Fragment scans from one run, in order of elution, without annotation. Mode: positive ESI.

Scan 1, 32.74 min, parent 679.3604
ions = [(184.099, 17), (191.111, 10), (195.094, 12), (299.221, 17), (317.334, 18), (318.358, 18), (339.326, 9), (343.347, 8), (361.358, 9), (373.298, 14), (493.382, 17), (494.436, 16), (505.553, 10), (563.802, 8), (581.627, 17), (584.678, 9), (601.808, 9), (605.549, 14), (616.457, 33), (619.479, 32), (621.469, 13), (623.555, 17), (633.617, 14), (634.466, 17), (643.085, 8), (660.755, 50), (661.555, 100), (662.581, 53)]

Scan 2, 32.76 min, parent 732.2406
ions = [(184.010, 100), (222.936, 5), (224.050, 5), (281.028, 6), (282.091, 4), (283.099, 4), (297.020, 5), (298.011, 3), (299.071, 4), (343.034, 3), (355.045, 7), (356.079, 7), (357.137, 13), (371.102, 13), (372.221, 7), (373.156, 20), (429.010, 14), (430.092, 17), (431.119, 35), (445.129, 16), (446.144, 13), (447.155, 34), (547.556, 5), (591.679, 4), (652.997, 4), (669.138, 30), (713.771, 5), (715.486, 7)]

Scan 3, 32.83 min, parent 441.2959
ions = [(111.099, 23), (125.063, 12), (128.928, 30), (137.036, 10), (267.291, 19), (269.135, 69), (283.146, 96), (287.199, 29), (301.134, 25), (315.137, 44), (324.985, 13), (327.297, 15), (329.253, 25), (337.237, 11), (353.294, 12), (357.058, 14), (367.150, 13), (381.335, 44), (383.081, 28), (384.212, 11), (385.295, 100), (391.344, 11), (396.327, 56), (397.362, 11), (405.135, 18), (422.474, 29), (423.257, 93), (424.361, 57)]

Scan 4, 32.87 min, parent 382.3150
ions = [(103.075, 100), (175.085, 44), (323.273, 5), (337.345, 19), (350.321, 3), (364.387, 39), (365.232, 9)]

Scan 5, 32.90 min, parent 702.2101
ions = [(184.051, 21), (206.961, 17), (267.069, 17), (297.171, 21), (340.887, 18), (364.373, 23), (371.150, 35), (395.268, 10), (429.051, 53), (445.163, 86), (503.293, 18), (517.442, 33), (519.243, 17), (604.558, 20), (617.376, 13), (624.480, 12), (627.705, 15), (638.497, 12), (639.564, 16), (640.667, 17), (642.397, 14), (643.507, 13), (645.996, 12), (667.240, 100), (668.038, 9), (684.490, 75), (685.622, 41), (686.547, 9)]

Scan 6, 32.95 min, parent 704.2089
ions = [(183.993, 100), (185.008, 7), (267.105, 10), (371.092, 11), (372.419, 10), (405.314, 9), (431.223, 8), (447.187, 12), (519.482, 18), (528.137, 10), (557.363, 7), (561.406, 9), (563.590, 38), (606.544, 40), (640.109, 8), (642.666, 10), (643.739, 12), (644.405, 7), (645.466, 15), (646.578, 11), (660.511, 10), (668.206, 8), (669.368, 16), (686.094, 62), (686.815, 15), (687.582, 26), (691.891, 9), (695.884, 7)]

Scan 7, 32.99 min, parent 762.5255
ions = [(183.997, 16), (481.215, 3), (577.553, 100), (621.499, 17), (744.531, 9)]

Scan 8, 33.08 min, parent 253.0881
ions = [(121.151, 4), (123.121, 6), (125.166, 4), (127.057, 5), (137.096, 5), (139.157, 5), (169.006, 5), (175.052, 6), (192.912, 11), (194.948, 68), (197.163, 7), (207.152, 22), (209.094, 3), (210.963, 76), (217.131, 23), (225.236, 8), (235.139, 100), (236.127, 7)]

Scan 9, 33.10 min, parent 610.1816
ions = [(149.044, 16), (167.054, 4), (221.083, 26), (239.094, 14), (266.997, 4), (281.050, 14), (285.008, 31), (299.060, 21), (344.974, 6), (355.068, 100), (400.982, 10), (415.034, 9), (418.993, 6)]

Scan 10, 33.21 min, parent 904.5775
ions = [(281.104, 6), (286.993, 5), (599.639, 30), (602.470, 5), (605.590, 8), (621.137, 7), (645.571, 21), (666.843, 7), (686.217, 5), (701.660, 8), (719.691, 22), (732.548, 11), (737.958, 5), (772.746, 5), (804.511, 6), (816.647, 34), (817.556, 100), (818.554, 10), (819.755, 8), (842.770, 5), (844.581, 9), (845.404, 9), (846.399, 8), (854.481, 7), (872.626, 11), (873.395, 7), (886.742, 42), (887.878, 16)]

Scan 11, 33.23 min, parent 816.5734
ions = [(183.980, 20), (433.315, 9), (505.249, 3), (629.700, 4), (630.637, 7), (631.607, 100), (644.524, 4), (675.671, 6), (780.497, 4), (798.587, 37), (799.512, 6), (816.574, 7)]

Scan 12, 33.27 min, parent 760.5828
ions = [(184.005, 100), (185.004, 3), (281.030, 11), (281.963, 5), (283.053, 10), (429.127, 4), (431.202, 8), (503.072, 8), (504.237, 8), (505.145, 13), (506.200, 4), (575.593, 35), (619.486, 5), (647.341, 4), (648.333, 8), (703.491, 5), (704.389, 18), (742.560, 16), (743.520, 3)]

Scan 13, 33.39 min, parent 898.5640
ions = [(496.442, 6), (518.598, 7), (566.516, 10), (568.254, 11), (614.277, 21), (672.446, 12), (690.853, 6), (702.629, 8), (713.683, 100), (720.622, 8), (724.272, 8), (726.744, 8), (742.688, 7), (757.547, 13), (758.837, 10), (775.625, 11), (792.813, 9), (811.526, 63), (812.478, 13), (813.782, 33), (814.625, 7), (822.419, 12), (839.600, 26), (840.558, 38), (848.646, 8), (866.778, 18), (880.564, 51), (881.523, 19)]

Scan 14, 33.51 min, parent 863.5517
ions = [(207.986, 19), (407.382, 4), (469.664, 5), (509.041, 6), (578.377, 5), (613.442, 4), (645.438, 10), (656.736, 19), (677.521, 5), (678.706, 100), (679.677, 5), (691.565, 5), (719.709, 5), (764.824, 10), (765.666, 29), (776.593, 77), (778.397, 5), (781.407, 6), (789.445, 5), (800.646, 10), (803.219, 9), (804.078, 8), (804.730, 34), (819.244, 9), (827.613, 13), (828.770, 8), (845.560, 50), (846.948, 11)]

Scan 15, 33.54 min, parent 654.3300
ions = [(189.077, 5), (255.231, 4), (293.161, 3), (340.098, 4), (412.267, 4), (447.155, 10), (448.161, 28), (469.434, 28), (491.789, 5), (493.283, 3), (511.451, 4), (519.326, 4), (567.333, 5), (568.503, 3), (573.255, 5), (577.563, 4), (583.634, 3), (591.527, 14), (594.625, 7), (596.370, 13), (597.419, 6), (598.346, 10), (608.396, 6), (609.530, 14), (618.894, 5), (636.374, 34), (637.314, 100), (638.360, 5)]

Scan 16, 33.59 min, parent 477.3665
ions = [(137.016, 3), (255.060, 4), (329.141, 3), (370.137, 8), (414.472, 3), (417.261, 10), (419.389, 5), (421.367, 4), (431.308, 15), (432.348, 100), (435.396, 5), (441.385, 4), (459.331, 39), (460.230, 54)]

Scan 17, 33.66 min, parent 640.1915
ions = [(281.120, 88), (283.271, 13), (297.069, 63), (299.071, 35), (339.403, 12), (355.139, 30), (371.106, 46), (449.494, 13), (455.469, 62), (477.482, 14), (517.579, 13), (540.695, 13), (548.426, 14), (559.513, 12), (564.406, 16), (576.263, 14), (577.463, 32), (579.698, 23), (580.472, 20), (581.664, 16), (582.455, 33), (583.417, 88), (584.420, 34), (594.427, 59), (595.387, 100), (621.567, 42), (622.558, 64), (623.528, 41)]

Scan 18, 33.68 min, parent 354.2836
ions = [(102.995, 100), (175.015, 67), (266.900, 7), (309.250, 3), (336.201, 11), (337.184, 29)]

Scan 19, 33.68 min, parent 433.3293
ions = [(98.984, 100), (149.023, 25), (208.952, 22), (210.949, 25), (212.946, 3), (238.999, 4), (313.273, 3), (320.918, 5), (322.913, 4), (363.021, 5)]

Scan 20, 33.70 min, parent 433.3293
ions = [(85.099, 33), (99.095, 12), (125.092, 6), (127.035, 64), (141.086, 64), (148.956, 20), (167.017, 15), (208.999, 11), (210.935, 7), (239.195, 6), (274.135, 6), (275.156, 87), (279.301, 6), (289.133, 63), (293.158, 100), (307.165, 65), (313.327, 10), (318.927, 11), (320.967, 76), (322.070, 6), (322.927, 63), (345.073, 12), (370.327, 7), (373.222, 7), (377.053, 15), (388.454, 17), (415.297, 30), (416.385, 11)]

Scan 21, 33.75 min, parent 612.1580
ions = [(100.112, 5), (149.044, 23), (167.054, 4), (221.083, 31), (222.083, 8), (223.079, 15), (225.042, 4), (239.094, 19), (240.093, 5), (241.090, 9), (258.769, 4), (263.261, 4), (281.050, 18), (282.053, 7), (283.047, 11), (285.009, 24), (286.007, 10), (287.005, 24), (299.061, 15), (300.062, 6), (301.057, 11), (345.972, 4), (355.068, 67), (356.069, 41), (357.066, 100), (402.983, 14), (417.034, 10), (420.991, 9)]

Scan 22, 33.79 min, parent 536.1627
ions = [(149.044, 56), (167.055, 15), (221.083, 12), (223.062, 10), (239.094, 6), (281.050, 73), (299.061, 100), (326.965, 6), (341.016, 10), (344.975, 23), (359.027, 18), (415.035, 46), (424.209, 4)]

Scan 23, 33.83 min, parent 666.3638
ions = [(215.142, 4), (223.050, 4), (271.204, 7), (279.113, 10), (335.175, 8), (433.151, 7), (453.120, 9), (509.182, 41), (565.246, 10), (621.307, 100)]

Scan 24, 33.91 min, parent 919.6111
ions = [(343.075, 21), (393.443, 18), (547.626, 19), (552.476, 33), (621.790, 18), (635.368, 17), (637.490, 27), (673.519, 17), (677.672, 31), (680.547, 23), (700.983, 30), (713.573, 22), (720.742, 27), (734.707, 60), (757.109, 33), (757.843, 15), (770.777, 26), (773.443, 19), (778.739, 21), (831.498, 58), (832.687, 100), (834.669, 15), (837.812, 27), (856.754, 41), (859.647, 29), (883.676, 30), (901.650, 83), (902.572, 17)]

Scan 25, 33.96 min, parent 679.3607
ions = [(184.089, 14), (299.083, 14), (355.213, 11), (373.265, 9), (383.461, 9), (475.230, 12), (493.073, 16), (494.495, 30), (515.149, 14), (538.575, 11), (547.369, 19), (548.624, 8), (581.405, 12), (591.773, 9), (603.313, 24), (615.654, 11), (616.625, 18), (618.506, 10), (619.533, 43), (621.385, 30), (623.452, 18), (633.718, 14), (634.480, 28), (635.773, 12), (643.507, 15), (644.643, 12), (661.585, 100), (662.546, 55)]

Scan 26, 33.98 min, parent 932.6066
ions = [(321.249, 20), (381.108, 20), (430.495, 18), (450.320, 40), (451.291, 22), (561.503, 22), (627.714, 49), (631.327, 21), (664.248, 36), (672.689, 30), (759.073, 21), (772.724, 19), (789.391, 40), (793.021, 24), (799.747, 21), (813.255, 48), (814.684, 21), (815.964, 24), (822.415, 44), (827.664, 24), (843.508, 21), (845.746, 100), (847.753, 34), (869.727, 22), (870.756, 44), (872.813, 23), (896.572, 63), (914.895, 92)]

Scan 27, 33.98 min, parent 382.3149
ions = [(103.075, 100), (109.101, 10), (121.087, 7), (191.891, 5), (382.313, 12)]

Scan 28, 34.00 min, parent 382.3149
ions = [(100.110, 5), (103.060, 100), (175.026, 57), (252.112, 3), (309.209, 3), (322.193, 6), (323.368, 4), (324.275, 6), (337.161, 30), (345.291, 4), (346.240, 12), (347.284, 8), (364.214, 45), (365.277, 20)]

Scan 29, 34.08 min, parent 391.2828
ions = [(113.053, 34), (148.923, 100), (166.940, 22), (260.987, 23), (279.065, 97), (279.689, 6), (373.241, 7)]

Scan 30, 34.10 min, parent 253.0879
ions = [(97.091, 4), (137.080, 7), (147.115, 3), (149.197, 3), (161.165, 4), (168.936, 6), (174.956, 8), (181.179, 3), (193.099, 24), (194.982, 66), (197.078, 9), (207.158, 13), (210.974, 93), (217.143, 22), (225.227, 5), (235.180, 100)]

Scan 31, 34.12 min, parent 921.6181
ions = [(339.334, 13), (341.181, 14), (386.347, 18), (467.391, 14), (521.774, 21), (577.511, 23), (592.069, 31), (623.785, 14), (625.551, 14), (631.725, 15), (637.502, 44), (661.540, 23), (669.637, 17), (691.862, 13), (715.687, 31), (759.524, 56), (819.663, 15), (820.721, 13), (834.582, 54), (837.642, 24), (839.510, 13), (847.513, 19), (861.585, 61), (863.823, 24), (876.181, 22), (885.892, 27), (903.671, 100), (904.738, 14)]

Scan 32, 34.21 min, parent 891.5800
ions = [(341.323, 14), (369.270, 8), (507.376, 9), (563.320, 8), (607.255, 34), (635.533, 8), (647.600, 100), (706.413, 90), (719.575, 8), (736.471, 11), (759.631, 10), (786.639, 12), (788.682, 10), (791.549, 11), (797.682, 11), (803.801, 14), (804.697, 38), (806.685, 12), (809.667, 13), (831.531, 24), (832.668, 14), (833.693, 13), (835.568, 9), (846.470, 10), (855.795, 31), (861.641, 8), (873.530, 59), (874.818, 12)]

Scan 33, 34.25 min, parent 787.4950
ions = [(184.082, 77), (184.798, 8), (219.114, 10), (341.235, 9), (350.059, 9), (368.298, 8), (502.808, 12), (518.285, 8), (524.313, 43), (568.517, 9), (569.445, 14), (601.565, 11), (602.578, 100), (646.620, 27), (657.511, 9), (663.706, 8), (670.583, 8), (689.585, 31), (700.422, 14), (727.470, 20), (728.620, 15), (729.479, 14), (730.292, 12), (742.601, 7), (751.552, 8), (768.808, 9), (769.702, 69), (770.652, 10)]

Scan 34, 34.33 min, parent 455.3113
ions = [(163.119, 7), (181.072, 10), (199.104, 29), (261.250, 8), (265.211, 8), (267.236, 15), (269.253, 7), (283.275, 9), (315.226, 98), (316.266, 10), (325.225, 22), (329.244, 58), (343.269, 10), (347.005, 8), (349.241, 9), (350.781, 8), (353.248, 7), (371.050, 10), (381.270, 7), (392.386, 23), (395.238, 35), (397.365, 9), (399.410, 7), (410.357, 42), (413.322, 8), (423.471, 7), (437.269, 100), (438.303, 43)]

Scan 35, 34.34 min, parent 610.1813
ions = [(149.044, 17), (167.054, 4), (221.083, 25), (239.094, 13), (281.050, 15), (285.008, 27), (299.060, 18), (344.975, 5), (355.068, 100), (400.982, 9), (415.035, 9), (418.993, 7)]

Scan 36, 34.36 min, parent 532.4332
ions = [(100.112, 98), (133.123, 4), (277.212, 6), (310.263, 6), (325.020, 5), (339.118, 4), (375.170, 100), (422.206, 4), (431.232, 70), (483.214, 4), (487.294, 27), (506.168, 5), (514.378, 5)]

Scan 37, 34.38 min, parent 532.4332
ions = [(195.059, 3), (431.286, 27), (433.402, 37), (469.421, 17), (472.563, 8), (474.350, 4), (486.448, 6), (487.361, 100), (514.523, 20), (515.377, 26)]

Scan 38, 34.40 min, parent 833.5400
ions = [(184.048, 4), (208.014, 4), (281.032, 5), (282.044, 4), (355.047, 27), (356.121, 18), (357.069, 5), (430.113, 4), (503.247, 9), (504.141, 4), (647.576, 12), (648.554, 100), (649.622, 23), (650.484, 4), (736.666, 11), (745.839, 4), (746.533, 18), (747.578, 100), (773.629, 4), (774.624, 11), (775.654, 5), (788.712, 3), (801.674, 4), (814.914, 4), (815.692, 14), (816.472, 4)]

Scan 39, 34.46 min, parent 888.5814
ions = [(455.438, 7), (456.417, 17), (524.396, 8), (554.532, 7), (583.394, 5), (624.721, 7), (628.682, 10), (632.577, 8), (685.523, 6), (702.653, 7), (703.706, 100), (742.772, 6), (790.885, 8), (800.562, 67), (801.637, 74), (814.634, 6), (827.426, 8), (828.855, 25), (829.633, 8), (830.516, 9), (831.585, 9), (838.821, 6), (844.810, 7), (853.664, 7), (856.613, 12), (857.665, 42), (870.709, 44), (871.502, 9)]

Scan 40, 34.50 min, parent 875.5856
ions = [(219.224, 8), (362.253, 6), (442.378, 6), (524.432, 10), (545.655, 6), (552.453, 5), (580.440, 6), (590.562, 6), (630.393, 5), (689.937, 9), (690.769, 100), (714.691, 5), (770.643, 24), (774.267, 7), (787.666, 12), (788.557, 25), (789.620, 21), (790.712, 17), (815.572, 15), (816.510, 5), (817.844, 18), (829.383, 7), (830.617, 8), (831.557, 9), (843.794, 11), (844.668, 11), (857.691, 32), (858.369, 7)]

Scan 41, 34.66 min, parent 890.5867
ions = [(485.234, 8), (562.327, 6), (585.406, 6), (597.667, 5), (606.236, 25), (608.277, 7), (636.929, 5), (651.608, 12), (674.979, 5), (687.799, 9), (705.613, 100), (754.766, 6), (760.511, 6), (770.557, 6), (792.681, 7), (801.567, 11), (802.687, 22), (803.632, 47), (805.656, 13), (816.604, 7), (830.510, 8), (831.592, 5), (832.743, 8), (845.672, 11), (859.894, 6), (871.997, 9), (872.710, 22), (873.663, 23)]

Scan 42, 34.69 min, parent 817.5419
ions = [(163.111, 8), (176.991, 5), (184.072, 100), (185.076, 10), (195.002, 24), (219.173, 15), (313.272, 17), (336.190, 5), (385.271, 4), (415.220, 10), (425.269, 7), (433.231, 35), (487.217, 13), (505.230, 45), (573.491, 3), (632.563, 7), (799.498, 5)]

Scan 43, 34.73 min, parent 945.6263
ions = [(219.118, 22), (362.221, 44), (440.331, 8), (468.191, 7), (486.403, 7), (496.009, 13), (496.756, 6), (498.300, 13), (524.414, 22), (552.394, 68), (574.394, 9), (580.471, 11), (592.311, 53), (602.424, 8), (647.772, 14), (658.508, 27), (681.607, 12), (703.651, 6), (714.491, 12), (727.551, 6), (732.516, 8), (770.492, 100), (787.739, 6), (871.532, 7), (887.664, 6), (900.755, 35), (909.622, 8), (927.783, 19)]

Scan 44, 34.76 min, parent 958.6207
ions = [(279.265, 17), (344.346, 23), (381.349, 17), (468.196, 31), (518.672, 18), (523.324, 17), (524.387, 27), (591.762, 22), (601.800, 22), (623.643, 17), (629.628, 21), (692.375, 36), (698.694, 45), (796.664, 40), (800.578, 100), (815.357, 28), (818.627, 50), (826.808, 26), (839.667, 19), (856.754, 26), (873.566, 39), (895.957, 36), (900.166, 18), (901.510, 19), (902.584, 23), (923.637, 22), (940.217, 27), (940.914, 28)]

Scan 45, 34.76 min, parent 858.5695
ions = [(110.021, 5), (120.966, 18), (184.072, 33), (207.997, 100), (487.220, 6), (537.570, 3), (651.533, 24), (673.512, 38), (771.484, 62)]

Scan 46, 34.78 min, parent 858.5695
ions = [(207.989, 9), (651.607, 10), (672.679, 5), (673.574, 100), (760.663, 6), (771.536, 63), (773.536, 5), (840.666, 14)]

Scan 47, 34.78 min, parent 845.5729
ions = [(120.966, 4), (163.111, 5), (176.990, 3), (179.107, 4), (184.072, 24), (217.158, 13), (219.173, 100), (222.012, 3), (260.163, 10), (346.174, 8), (506.233, 5)]

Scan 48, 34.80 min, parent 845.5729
ions = [(203.150, 3), (217.056, 11), (219.095, 33), (346.168, 18), (505.292, 3), (506.304, 4), (507.221, 6), (508.330, 3), (564.341, 100), (576.230, 10), (631.749, 4), (632.362, 50), (660.711, 15), (688.428, 12), (744.574, 5), (782.473, 5), (827.526, 9)]

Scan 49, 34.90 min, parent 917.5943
ions = [(219.146, 13), (515.267, 12), (524.360, 15), (552.444, 16), (559.295, 14), (591.862, 10), (592.516, 13), (615.418, 12), (630.356, 10), (633.374, 12), (648.507, 28), (714.600, 15), (732.159, 12), (732.767, 32), (770.659, 100), (815.681, 10), (829.801, 18), (830.731, 50), (841.662, 14), (844.774, 11), (856.928, 15), (857.694, 40), (858.690, 11), (859.755, 15), (881.605, 25), (882.722, 11), (899.593, 75), (900.735, 11)]

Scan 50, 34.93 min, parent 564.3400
ions = [(219.173, 100), (260.163, 29), (346.175, 20)]

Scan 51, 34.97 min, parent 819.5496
ions = [(337.376, 11), (339.343, 9), (340.401, 7), (433.229, 11), (459.341, 4), (462.288, 3), (463.453, 5), (481.250, 44), (507.449, 3), (574.590, 3), (578.358, 5), (633.054, 4), (633.833, 13), (634.645, 100), (635.684, 4), (647.527, 4), (679.652, 4), (690.554, 5), (721.611, 6), (732.631, 5), (756.703, 3), (761.593, 5), (774.695, 4), (787.670, 7), (797.650, 3), (800.983, 6), (801.640, 24), (802.630, 7)]

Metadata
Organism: Mus musculus
Acquired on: LTQ Orbitrap Velos Pro
Study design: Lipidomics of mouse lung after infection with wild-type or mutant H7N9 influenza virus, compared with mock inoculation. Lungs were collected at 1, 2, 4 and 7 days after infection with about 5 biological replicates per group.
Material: lung
Time: 2 days
Method: lipidomics LC-MS/MS positive mode, LTQ Orbitrap Velos Pro
Data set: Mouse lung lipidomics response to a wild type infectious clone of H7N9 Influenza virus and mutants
